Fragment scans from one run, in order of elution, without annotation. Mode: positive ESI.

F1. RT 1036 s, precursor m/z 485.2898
{"x": [52.999, 71.086, 85.100, 87.046, 89.058, 95.087, 111.081, 121.067, 156.953, 174.125, 178.116, 193.152, 232.135, 485.287], "i": [5, 8, 8, 4, 8, 4, 4, 6, 5, 4, 6, 5, 4, 100]}

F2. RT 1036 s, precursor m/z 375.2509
{"x": [87.053, 90.976, 103.055, 109.064, 151.095, 158.095, 172.135, 188.070, 229.110, 248.105, 291.155, 375.250], "i": [13, 8, 10, 6, 6, 14, 10, 6, 7, 10, 10, 100]}

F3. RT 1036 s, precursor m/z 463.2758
{"x": [45.033, 77.038, 83.010, 89.064, 98.035, 136.052, 185.106, 192.042, 194.123, 200.959, 241.134, 289.080, 415.147, 463.276], "i": [9, 7, 8, 13, 7, 10, 10, 9, 7, 7, 7, 6, 7, 100]}

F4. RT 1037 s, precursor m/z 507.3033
{"x": [79.053, 90.977, 101.116, 147.083, 155.067, 156.955, 164.931, 175.095, 186.087, 195.041, 249.912, 315.192, 505.352, 507.301], "i": [8, 4, 5, 7, 6, 6, 6, 4, 6, 5, 7, 5, 5, 100]}

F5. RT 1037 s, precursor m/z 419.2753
{"x": [80.950, 90.977, 98.032, 156.955, 156.965, 164.919, 165.111, 226.949, 243.110, 262.121, 293.141, 359.146, 403.225, 419.277], "i": [7, 12, 7, 6, 6, 6, 6, 10, 7, 6, 7, 6, 7, 100]}

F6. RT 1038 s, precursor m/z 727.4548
{"x": [111.041, 135.024, 138.090, 141.052, 179.982, 183.095, 200.100, 240.135, 349.186, 380.983, 421.230, 551.347, 641.346, 727.452], "i": [7, 8, 9, 6, 8, 6, 8, 8, 6, 7, 7, 7, 15, 100]}

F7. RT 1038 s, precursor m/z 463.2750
{"x": [90.977, 112.047, 133.087, 149.020, 155.065, 155.097, 172.932, 177.113, 181.082, 224.956, 243.117, 256.165, 461.304, 463.276], "i": [4, 8, 10, 6, 10, 9, 12, 5, 11, 5, 8, 11, 8, 100]}

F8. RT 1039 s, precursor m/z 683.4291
{"x": [81.021, 90.977, 112.051, 139.072, 142.059, 158.964, 165.112, 182.046, 199.091, 271.151, 284.915, 364.117, 597.328, 683.429], "i": [5, 5, 6, 5, 8, 6, 12, 6, 7, 6, 5, 5, 6, 100]}

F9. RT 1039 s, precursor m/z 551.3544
{"x": [68.022, 90.976, 112.054, 155.065, 199.095, 215.087, 255.158, 261.969, 268.169, 281.013, 326.208, 403.231, 549.516, 551.352], "i": [5, 5, 6, 9, 6, 8, 6, 5, 5, 7, 6, 6, 5, 100]}

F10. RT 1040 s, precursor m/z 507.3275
{"x": [59.049, 84.012, 95.046, 106.953, 164.107, 171.061, 215.101, 227.127, 244.935, 429.307, 429.323, 453.314, 457.261, 507.328], "i": [5, 5, 4, 4, 4, 3, 4, 4, 4, 5, 3, 4, 3, 100]}

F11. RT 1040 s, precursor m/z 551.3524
{"x": [57.071, 89.061, 96.054, 98.033, 112.049, 127.033, 142.063, 194.113, 200.962, 226.951, 288.134, 482.863, 549.518, 551.354], "i": [5, 3, 6, 4, 5, 4, 5, 6, 4, 4, 4, 4, 4, 100]}

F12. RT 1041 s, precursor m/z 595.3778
{"x": [67.015, 83.010, 112.049, 156.075, 158.106, 180.070, 262.849, 348.091, 421.802, 506.427, 509.270, 510.310, 593.295, 595.378], "i": [4, 5, 5, 5, 5, 4, 3, 4, 3, 4, 7, 3, 4, 100]}

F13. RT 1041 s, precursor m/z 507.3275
{"x": [59.048, 83.011, 155.064, 169.039, 209.175, 211.165, 263.864, 296.880, 326.914, 370.865, 371.160, 409.204, 429.313, 507.329], "i": [5, 4, 4, 4, 3, 4, 4, 4, 3, 3, 4, 4, 4, 100]}

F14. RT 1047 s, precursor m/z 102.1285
{"x": [56.965, 58.063, 61.007, 74.098, 102.128], "i": [15, 22, 31, 5, 100]}

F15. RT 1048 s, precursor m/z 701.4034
{"x": [55.054, 85.030, 90.977, 156.953, 176.066, 184.077, 199.077, 226.949, 315.104, 318.957, 409.290, 531.289, 555.332, 701.402], "i": [9, 7, 13, 7, 6, 9, 6, 19, 7, 6, 16, 6, 7, 100]}

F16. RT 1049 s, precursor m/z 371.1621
{"x": [70.065, 71.050, 72.080, 76.040, 84.053, 116.975, 133.083, 144.984, 145.017, 230.001, 250.039, 329.184, 339.172, 371.161], "i": [19, 13, 17, 9, 10, 11, 14, 12, 6, 14, 10, 8, 11, 100]}

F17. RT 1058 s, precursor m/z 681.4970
{"x": [81.019, 85.029, 94.027, 150.089, 163.149, 165.112, 193.108, 194.116, 195.119, 210.111, 226.957, 306.244, 350.229, 352.245], "i": [25, 5, 4, 16, 5, 100, 5, 65, 9, 12, 4, 6, 4, 15]}

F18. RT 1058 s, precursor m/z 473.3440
{"x": [85.099, 128.019, 194.115, 200.950, 210.075, 215.137, 259.062, 268.981, 473.344], "i": [10, 10, 8, 6, 10, 8, 6, 10, 100]}

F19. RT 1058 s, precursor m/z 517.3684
{"x": [73.029, 82.945, 133.086, 150.086, 185.094, 187.101, 189.100, 312.045, 314.934, 334.196, 359.226, 453.292, 475.205, 517.369], "i": [11, 9, 10, 7, 8, 4, 5, 6, 7, 9, 5, 11, 4, 100]}

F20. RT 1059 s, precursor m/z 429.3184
{"x": [72.088, 87.099, 90.976, 101.069, 109.094, 142.940, 158.951, 163.149, 167.053, 204.106, 225.915, 226.952, 385.001, 429.317], "i": [11, 8, 20, 8, 11, 5, 8, 7, 6, 8, 6, 8, 10, 100]}

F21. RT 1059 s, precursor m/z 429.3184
{"x": [59.061, 86.097, 86.909, 90.977, 101.074, 119.069, 158.960, 165.112, 200.954, 224.966, 289.173, 347.209, 356.200, 429.318], "i": [5, 8, 9, 16, 10, 7, 7, 4, 5, 6, 4, 6, 5, 100]}

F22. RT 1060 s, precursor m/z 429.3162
{"x": [62.980, 71.087, 90.976, 128.954, 142.938, 156.954, 158.966, 164.107, 181.038, 226.954, 305.035, 319.114, 350.992, 429.317], "i": [8, 8, 6, 7, 7, 13, 7, 5, 7, 8, 5, 7, 5, 100]}

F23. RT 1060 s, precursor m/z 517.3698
{"x": [79.055, 85.028, 91.054, 94.024, 110.105, 171.140, 189.107, 206.894, 256.978, 299.156, 323.078, 333.180, 434.850, 517.368], "i": [6, 6, 7, 7, 9, 9, 7, 6, 5, 5, 5, 9, 5, 100]}

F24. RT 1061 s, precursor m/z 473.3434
{"x": [81.070, 100.076, 120.004, 128.049, 165.016, 184.076, 200.950, 214.117, 256.081, 264.072, 314.136, 349.166, 463.770, 473.341], "i": [6, 8, 9, 8, 4, 5, 9, 5, 3, 4, 9, 5, 3, 100]}

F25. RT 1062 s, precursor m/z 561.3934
{"x": [133.090, 165.114, 169.098, 233.115, 250.161, 288.924, 295.120, 301.233, 359.223, 430.232, 514.206, 559.387, 559.507, 561.396], "i": [7, 6, 5, 5, 5, 10, 7, 6, 7, 4, 4, 5, 4, 100]}

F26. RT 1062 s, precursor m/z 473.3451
{"x": [114.954, 135.003, 156.955, 184.983, 202.988, 243.110, 260.002, 329.753, 379.811, 434.139, 473.344], "i": [4, 8, 5, 6, 4, 6, 5, 5, 3, 4, 100]}

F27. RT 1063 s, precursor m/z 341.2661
{"x": [83.087, 90.976, 132.962, 161.132, 171.154, 188.069, 191.071, 209.118, 213.059, 216.920, 289.165, 341.265], "i": [17, 16, 8, 5, 13, 9, 11, 7, 10, 6, 11, 100]}

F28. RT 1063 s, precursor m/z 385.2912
{"x": [83.051, 110.074, 140.031, 148.047, 156.955, 158.098, 174.127, 209.071, 270.234, 275.254, 385.294], "i": [10, 9, 11, 6, 9, 5, 7, 11, 5, 6, 100]}

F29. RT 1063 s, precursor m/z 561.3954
{"x": [94.027, 128.953, 165.925, 178.114, 190.158, 194.114, 220.936, 221.137, 324.865, 379.169, 398.900, 437.849, 456.292, 561.393], "i": [8, 7, 7, 8, 9, 6, 6, 6, 6, 13, 7, 7, 11, 100]}

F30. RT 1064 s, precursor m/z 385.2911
{"x": [70.064, 80.947, 115.075, 140.077, 145.101, 155.060, 191.065, 218.106, 226.947, 243.197, 251.127, 303.165, 385.291], "i": [6, 4, 10, 8, 4, 11, 4, 7, 6, 6, 4, 7, 100]}

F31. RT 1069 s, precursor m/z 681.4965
{"x": [81.018, 82.021, 94.027, 150.089, 164.106, 165.112, 166.118, 167.119, 193.107, 194.116, 195.118, 210.110, 306.240, 352.245], "i": [45, 5, 13, 17, 6, 100, 9, 4, 12, 86, 9, 15, 13, 16]}

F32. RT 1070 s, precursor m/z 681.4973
{"x": [81.018, 94.026, 150.089, 164.104, 165.113, 166.117, 192.099, 193.108, 194.115, 195.118, 210.112, 238.104, 306.241, 352.247], "i": [51, 8, 16, 14, 100, 7, 4, 8, 86, 8, 10, 3, 4, 4]}

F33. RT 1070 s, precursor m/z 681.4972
{"x": [81.018, 94.027, 108.042, 122.059, 150.089, 164.105, 165.112, 166.118, 193.107, 194.115, 195.118, 210.110, 306.241, 352.248], "i": [35, 4, 2, 3, 15, 7, 100, 8, 6, 68, 9, 11, 5, 2]}

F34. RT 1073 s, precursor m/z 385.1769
{"x": [91.054, 95.084, 98.982, 118.033, 153.131, 158.098, 177.086, 344.102, 385.178], "i": [12, 14, 7, 9, 9, 14, 6, 5, 100]}

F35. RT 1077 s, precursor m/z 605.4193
{"x": [80.948, 89.063, 134.097, 156.953, 157.105, 172.927, 191.065, 210.904, 298.865, 386.180, 432.818, 476.356, 479.250, 605.420], "i": [17, 7, 7, 7, 8, 9, 6, 11, 7, 8, 7, 8, 7, 100]}

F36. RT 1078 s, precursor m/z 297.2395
{"x": [46.064, 72.081, 74.097, 81.075, 101.095, 123.119, 131.085, 162.997, 184.073, 214.917, 256.270], "i": [85, 63, 100, 62, 55, 45, 62, 43, 45, 43, 28]}

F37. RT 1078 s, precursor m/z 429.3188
{"x": [60.046, 90.977, 98.921, 102.074, 145.073, 150.085, 158.969, 174.939, 175.154, 194.112, 198.088, 326.318, 376.104, 429.317], "i": [6, 16, 5, 7, 5, 4, 6, 5, 4, 4, 3, 4, 5, 100]}

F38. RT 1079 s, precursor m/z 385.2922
{"x": [91.054, 93.044, 105.070, 106.083, 109.102, 121.028, 121.100, 129.103, 149.133, 158.098, 164.918, 252.094, 327.098, 385.294], "i": [3, 2, 2, 2, 3, 2, 4, 2, 3, 3, 1, 1, 2, 100]}

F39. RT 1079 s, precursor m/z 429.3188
{"x": [59.059, 90.976, 101.002, 101.071, 122.066, 158.962, 159.115, 163.149, 176.065, 215.087, 224.944, 226.951, 262.164, 429.318], "i": [3, 16, 4, 5, 3, 6, 4, 4, 3, 3, 3, 15, 3, 100]}

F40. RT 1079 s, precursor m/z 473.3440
{"x": [70.064, 89.061, 117.075, 132.081, 202.078, 311.260, 360.160, 382.231, 456.322, 471.346, 473.343], "i": [5, 7, 10, 6, 3, 2, 4, 2, 5, 3, 100]}

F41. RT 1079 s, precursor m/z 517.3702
{"x": [123.122, 133.084, 166.089, 171.090, 176.070, 185.152, 189.101, 210.109, 238.931, 291.189, 311.246, 385.182, 461.160, 517.369], "i": [7, 4, 7, 6, 6, 9, 12, 7, 4, 3, 4, 5, 7, 100]}

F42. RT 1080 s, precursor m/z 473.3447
{"x": [67.053, 82.943, 89.060, 93.067, 146.083, 150.976, 156.918, 197.083, 200.953, 229.155, 243.114, 315.156, 316.183, 473.343], "i": [6, 6, 6, 6, 7, 6, 6, 7, 6, 8, 5, 5, 5, 100]}

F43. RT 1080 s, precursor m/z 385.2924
{"x": [67.053, 90.976, 135.004, 157.067, 158.098, 167.040, 184.172, 385.292], "i": [5, 3, 3, 5, 4, 2, 5, 100]}

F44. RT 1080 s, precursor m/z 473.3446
{"x": [132.078, 194.115, 278.896, 292.870, 345.131, 365.192, 369.231, 400.272, 453.330, 473.345], "i": [4, 4, 5, 4, 6, 4, 7, 4, 4, 100]}

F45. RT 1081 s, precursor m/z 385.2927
{"x": [81.070, 98.985, 135.003, 149.022, 151.034, 186.979, 234.125, 287.149, 297.092, 299.121, 369.282, 385.292], "i": [3, 3, 2, 4, 4, 2, 2, 3, 2, 3, 2, 100]}

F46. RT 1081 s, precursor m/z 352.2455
{"x": [81.018, 89.042, 94.027, 95.034, 101.041, 108.043, 122.056, 123.066, 136.072, 150.090, 165.113, 194.116, 195.118, 210.110], "i": [100, 5, 16, 8, 4, 7, 13, 5, 7, 11, 23, 70, 10, 10]}

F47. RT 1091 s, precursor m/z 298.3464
{"x": [46.064, 72.081, 74.095, 81.075, 119.056, 141.129, 159.069, 172.080, 184.075, 193.084, 211.113, 253.114, 268.132, 298.347], "i": [13, 11, 5, 13, 6, 11, 7, 17, 13, 11, 9, 11, 20, 100]}

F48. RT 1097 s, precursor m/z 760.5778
{"x": [60.081, 86.096, 90.978, 97.101, 98.985, 125.000, 166.062, 171.146, 184.073, 185.076, 226.954, 348.878, 604.467, 760.577], "i": [4, 29, 4, 4, 6, 15, 3, 3, 100, 10, 4, 4, 3, 13]}

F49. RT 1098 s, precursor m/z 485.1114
{"x": [70.064, 80.947, 101.061, 109.103, 133.104, 149.098, 158.960, 192.995, 247.205, 313.280, 404.261, 446.265, 483.297, 485.111], "i": [9, 7, 8, 8, 8, 13, 5, 6, 8, 6, 8, 9, 11, 100]}

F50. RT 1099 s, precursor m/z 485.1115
{"x": [85.065, 91.054, 106.952, 119.086, 154.098, 156.956, 165.116, 172.144, 177.115, 194.115, 313.272, 394.253, 483.258, 485.110], "i": [8, 12, 10, 10, 11, 15, 12, 11, 16, 13, 14, 10, 9, 100]}

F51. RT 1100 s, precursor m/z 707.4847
{"x": [81.020, 81.068, 121.064, 162.941, 185.074, 197.156, 221.159, 224.942, 226.953, 287.169, 346.837, 546.455, 597.395, 707.489], "i": [7, 8, 8, 5, 7, 4, 9, 11, 6, 5, 4, 9, 6, 100]}

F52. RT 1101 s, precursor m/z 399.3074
{"x": [79.053, 81.074, 85.999, 97.064, 119.087, 153.058, 165.093, 205.113, 293.171, 311.295, 312.383, 344.158, 399.307], "i": [9, 9, 5, 7, 8, 5, 4, 7, 7, 15, 5, 5, 100]}

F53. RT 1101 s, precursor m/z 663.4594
{"x": [80.948, 82.945, 86.095, 119.086, 144.932, 156.955, 165.113, 186.909, 288.923, 374.826, 457.032, 508.362, 527.752, 663.460], "i": [17, 11, 11, 9, 9, 11, 8, 8, 8, 7, 7, 7, 9, 100]}

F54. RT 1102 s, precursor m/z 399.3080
{"x": [80.947, 95.011, 152.976, 156.952, 172.951, 184.112, 231.196, 258.130, 273.078, 298.243, 311.294, 313.202, 321.206, 399.307], "i": [14, 9, 9, 4, 7, 5, 7, 9, 10, 6, 5, 4, 5, 100]}

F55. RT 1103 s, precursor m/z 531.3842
{"x": [59.048, 112.111, 124.964, 163.147, 165.113, 173.080, 181.160, 185.070, 185.122, 194.114, 230.155, 449.174, 515.333, 531.386], "i": [4, 6, 4, 4, 4, 3, 5, 4, 3, 4, 10, 3, 4, 100]}

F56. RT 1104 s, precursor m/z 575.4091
{"x": [55.055, 86.096, 90.976, 110.068, 136.077, 163.151, 216.917, 234.119, 239.233, 281.936, 297.164, 378.851, 407.198, 575.411], "i": [5, 4, 5, 3, 5, 4, 4, 3, 3, 3, 3, 4, 7, 100]}

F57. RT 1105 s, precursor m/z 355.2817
{"x": [61.010, 82.945, 90.976, 99.062, 101.041, 103.060, 113.080, 117.075, 133.064, 156.953, 294.127, 295.280, 327.290, 355.281], "i": [20, 5, 9, 15, 12, 11, 14, 6, 6, 8, 7, 6, 6, 100]}

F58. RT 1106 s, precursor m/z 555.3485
{"x": [89.061, 95.052, 133.085, 148.114, 158.965, 170.968, 182.061, 195.071, 211.131, 226.952, 290.918, 357.188, 409.289, 555.346], "i": [22, 12, 12, 12, 19, 10, 11, 9, 14, 8, 10, 17, 14, 100]}

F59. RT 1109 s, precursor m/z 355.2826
{"x": [59.031, 61.009, 75.025, 77.005, 85.046, 89.041, 95.088, 97.104, 113.078, 115.075, 117.074, 147.089, 162.910, 355.282], "i": [15, 25, 7, 7, 14, 8, 10, 11, 23, 8, 8, 7, 6, 100]}

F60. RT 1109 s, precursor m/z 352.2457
{"x": [59.029, 61.010, 69.069, 75.026, 81.018, 94.028, 101.043, 122.058, 123.065, 123.116, 136.074, 150.088, 165.111, 194.117], "i": [5, 6, 6, 6, 100, 26, 7, 11, 11, 6, 9, 16, 16, 50]}

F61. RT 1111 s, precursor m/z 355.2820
{"x": [59.029, 61.011, 62.009, 62.990, 63.007, 75.024, 90.976, 113.077, 115.072, 117.075, 155.125, 165.113, 211.186, 355.280], "i": [6, 20, 6, 7, 5, 5, 12, 19, 6, 6, 5, 6, 6, 100]}

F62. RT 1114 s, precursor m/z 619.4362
{"x": [57.033, 81.019, 95.086, 160.075, 160.097, 162.052, 200.982, 222.877, 253.141, 255.977, 263.137, 389.246, 424.963, 619.434], "i": [7, 7, 7, 6, 8, 5, 6, 9, 7, 8, 7, 6, 7, 100]}

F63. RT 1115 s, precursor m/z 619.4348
{"x": [69.072, 81.018, 90.976, 96.922, 123.086, 224.942, 226.947, 280.999, 347.979, 385.173, 411.214, 469.281, 617.584, 619.435], "i": [6, 5, 5, 4, 6, 12, 5, 4, 4, 5, 4, 5, 4, 100]}

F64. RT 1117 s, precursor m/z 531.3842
{"x": [81.067, 83.085, 97.102, 99.045, 121.100, 172.928, 195.003, 198.977, 212.150, 222.121, 339.286, 394.094, 463.192, 531.384], "i": [7, 10, 8, 5, 10, 6, 36, 6, 6, 5, 9, 5, 5, 100]}

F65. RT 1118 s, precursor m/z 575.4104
{"x": [55.055, 59.049, 69.070, 70.064, 71.085, 83.085, 156.956, 172.110, 180.065, 191.006, 234.894, 240.240, 344.868, 575.409], "i": [8, 9, 5, 5, 9, 6, 6, 7, 5, 7, 8, 5, 9, 100]}

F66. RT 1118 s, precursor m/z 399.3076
{"x": [81.019, 86.096, 141.069, 158.965, 184.074, 195.981, 217.104, 321.240, 339.190, 376.195, 378.097, 399.308], "i": [10, 6, 4, 3, 4, 2, 3, 4, 4, 5, 5, 100]}

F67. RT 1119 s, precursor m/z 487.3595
{"x": [71.086, 80.949, 90.977, 165.109, 175.034, 198.132, 226.156, 226.952, 227.145, 239.111, 265.177, 313.275, 314.279, 487.360], "i": [11, 7, 7, 4, 5, 5, 5, 5, 4, 5, 4, 6, 6, 100]}

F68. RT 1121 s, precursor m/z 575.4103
{"x": [57.071, 69.069, 81.071, 83.086, 95.086, 109.101, 176.995, 251.164, 299.267, 307.258, 314.928, 326.213, 525.848, 575.410], "i": [11, 9, 8, 7, 7, 9, 7, 8, 8, 8, 7, 8, 9, 100]}

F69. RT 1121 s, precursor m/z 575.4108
{"x": [57.071, 59.061, 106.951, 110.071, 158.962, 234.897, 238.229, 239.164, 272.976, 294.218, 295.112, 385.247, 518.293, 575.408], "i": [15, 14, 17, 9, 10, 10, 12, 10, 8, 9, 10, 12, 8, 100]}

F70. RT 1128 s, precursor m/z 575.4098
{"x": [69.072, 81.072, 85.064, 101.070, 106.954, 113.095, 133.103, 139.038, 183.175, 197.083, 222.125, 385.170, 411.334, 575.410], "i": [7, 5, 6, 6, 5, 10, 12, 6, 6, 6, 6, 9, 7, 100]}

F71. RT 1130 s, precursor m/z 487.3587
{"x": [80.948, 83.085, 90.976, 156.956, 194.115, 214.007, 216.924, 226.952, 242.127, 282.904, 314.274, 341.283, 428.212, 487.360], "i": [3, 4, 6, 9, 9, 6, 12, 3, 3, 2, 5, 4, 3, 100]}

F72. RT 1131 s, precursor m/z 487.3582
{"x": [80.948, 90.977, 98.987, 156.953, 158.899, 165.112, 213.126, 216.921, 226.953, 257.959, 282.904, 314.284, 428.278, 487.359], "i": [12, 12, 3, 8, 3, 5, 4, 10, 13, 4, 5, 7, 4, 100]}

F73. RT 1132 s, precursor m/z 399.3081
{"x": [80.951, 118.938, 132.988, 136.072, 166.085, 219.914, 313.910, 399.308], "i": [13, 6, 7, 17, 13, 7, 4, 100]}

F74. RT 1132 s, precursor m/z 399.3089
{"x": [55.055, 80.947, 81.018, 86.096, 95.034, 157.089, 165.111, 192.101, 233.089, 241.884, 255.210, 269.189, 399.307], "i": [9, 6, 15, 8, 5, 10, 8, 5, 11, 5, 7, 7, 100]}

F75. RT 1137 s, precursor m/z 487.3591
{"x": [80.948, 90.977, 98.921, 147.115, 158.962, 165.110, 195.124, 217.928, 221.123, 226.952, 292.930, 314.275, 470.158, 487.360], "i": [8, 33, 9, 11, 10, 10, 10, 10, 5, 10, 10, 6, 5, 100]}

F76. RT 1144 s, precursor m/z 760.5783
{"x": [71.074, 86.096, 87.100, 90.977, 104.107, 125.001, 184.073, 185.077, 216.922, 226.958, 266.887, 278.220, 290.916, 292.930], "i": [3, 12, 2, 6, 2, 18, 100, 10, 2, 2, 2, 3, 2, 3]}

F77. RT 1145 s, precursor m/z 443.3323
{"x": [90.976, 146.980, 193.159, 248.144, 335.968, 443.333], "i": [10, 14, 6, 6, 8, 100]}

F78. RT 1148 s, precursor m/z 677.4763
{"x": [104.110, 107.066, 158.962, 176.035, 184.076, 199.132, 203.104, 271.983, 336.950, 353.266, 420.854, 442.759, 563.243, 677.477], "i": [8, 6, 5, 7, 7, 6, 12, 6, 8, 6, 6, 7, 5, 100]}

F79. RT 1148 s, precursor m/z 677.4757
{"x": [107.970, 112.958, 140.067, 158.963, 184.074, 184.889, 192.100, 194.114, 199.099, 226.952, 245.110, 298.004, 391.200, 677.475], "i": [6, 7, 7, 11, 17, 8, 7, 6, 9, 6, 6, 5, 6, 100]}

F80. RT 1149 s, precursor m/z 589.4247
{"x": [84.083, 130.101, 135.000, 135.077, 170.081, 182.892, 212.147, 238.949, 411.159, 414.206, 414.943, 418.875, 587.538, 589.428], "i": [5, 6, 6, 6, 5, 6, 4, 5, 6, 7, 4, 5, 5, 100]}

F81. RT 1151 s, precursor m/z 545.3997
{"x": [80.948, 83.009, 121.102, 135.004, 146.985, 156.957, 214.157, 226.957, 260.905, 339.142, 339.294, 343.232, 463.185, 545.400], "i": [4, 3, 2, 3, 2, 3, 2, 2, 2, 2, 2, 2, 2, 100]}

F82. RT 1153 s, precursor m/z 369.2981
{"x": [57.071, 80.945, 96.993, 98.991, 100.110, 106.950, 132.988, 179.101, 328.233, 369.297], "i": [10, 5, 4, 3, 4, 4, 4, 7, 2, 100]}

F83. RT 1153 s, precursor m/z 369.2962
{"x": [71.084, 98.918, 118.033, 118.919, 124.015, 156.953, 175.062, 217.098, 291.227, 356.695, 369.298], "i": [8, 4, 6, 6, 7, 11, 2, 7, 6, 8, 100]}

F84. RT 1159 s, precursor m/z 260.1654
{"x": [93.058, 104.051, 105.034, 130.061, 143.077, 146.060, 147.067, 159.102, 165.118, 175.064, 176.068, 188.070, 198.086, 260.165], "i": [8, 9, 9, 8, 7, 63, 39, 6, 7, 35, 5, 25, 9, 100]}

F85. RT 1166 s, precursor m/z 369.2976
{"x": [96.923, 137.060, 138.033, 146.064, 199.139, 232.054, 282.217, 307.266, 339.185, 343.267, 369.298], "i": [6, 8, 7, 6, 7, 8, 3, 11, 8, 4, 100]}

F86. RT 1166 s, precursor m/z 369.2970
{"x": [62.983, 80.946, 81.069, 83.048, 107.085, 171.099, 176.068, 181.088, 266.867, 318.166, 350.285, 369.298], "i": [10, 14, 14, 12, 6, 5, 6, 11, 12, 14, 9, 100]}

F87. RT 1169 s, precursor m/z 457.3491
{"x": [84.043, 142.937, 164.918, 214.159, 216.924, 244.156, 365.107, 414.260, 455.332, 457.349], "i": [12, 5, 7, 6, 6, 4, 6, 8, 10, 100]}

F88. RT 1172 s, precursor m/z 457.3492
{"x": [70.065, 109.101, 149.137, 150.133, 154.967, 158.962, 165.113, 184.986, 186.942, 252.976, 301.276, 426.260, 457.349], "i": [9, 7, 11, 8, 3, 7, 11, 11, 9, 8, 6, 5, 100]}

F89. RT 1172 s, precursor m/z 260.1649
{"x": [70.027, 91.052, 118.064, 119.072, 130.066, 144.078, 146.059, 147.065, 148.072, 158.059, 160.076, 175.062, 188.071, 260.166], "i": [6, 5, 12, 6, 7, 6, 33, 22, 5, 6, 5, 29, 14, 100]}

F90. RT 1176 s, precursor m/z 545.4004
{"x": [134.117, 135.006, 136.932, 183.092, 198.094, 214.014, 216.922, 226.951, 272.871, 321.787, 333.260, 372.239, 432.355, 545.401], "i": [7, 7, 9, 7, 6, 5, 13, 11, 7, 7, 4, 7, 5, 100]}

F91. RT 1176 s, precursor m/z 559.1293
{"x": [73.048, 89.060, 90.977, 160.113, 161.098, 175.035, 208.032, 216.980, 226.952, 288.921, 304.276, 525.350, 553.401, 559.129], "i": [2, 3, 9, 2, 3, 2, 2, 2, 4, 3, 2, 2, 3, 100]}

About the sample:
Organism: Pseudomonas aeruginosa
MS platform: timsTOF Pro
Preparation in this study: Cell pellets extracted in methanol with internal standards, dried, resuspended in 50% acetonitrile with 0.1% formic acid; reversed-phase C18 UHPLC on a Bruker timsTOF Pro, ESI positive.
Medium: LB medium
Strain: isolate CH4681
Time: grown to OD600 about 2
Extract: methanol
Method: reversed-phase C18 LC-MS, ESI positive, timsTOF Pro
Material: bacterial cell pellet
Project: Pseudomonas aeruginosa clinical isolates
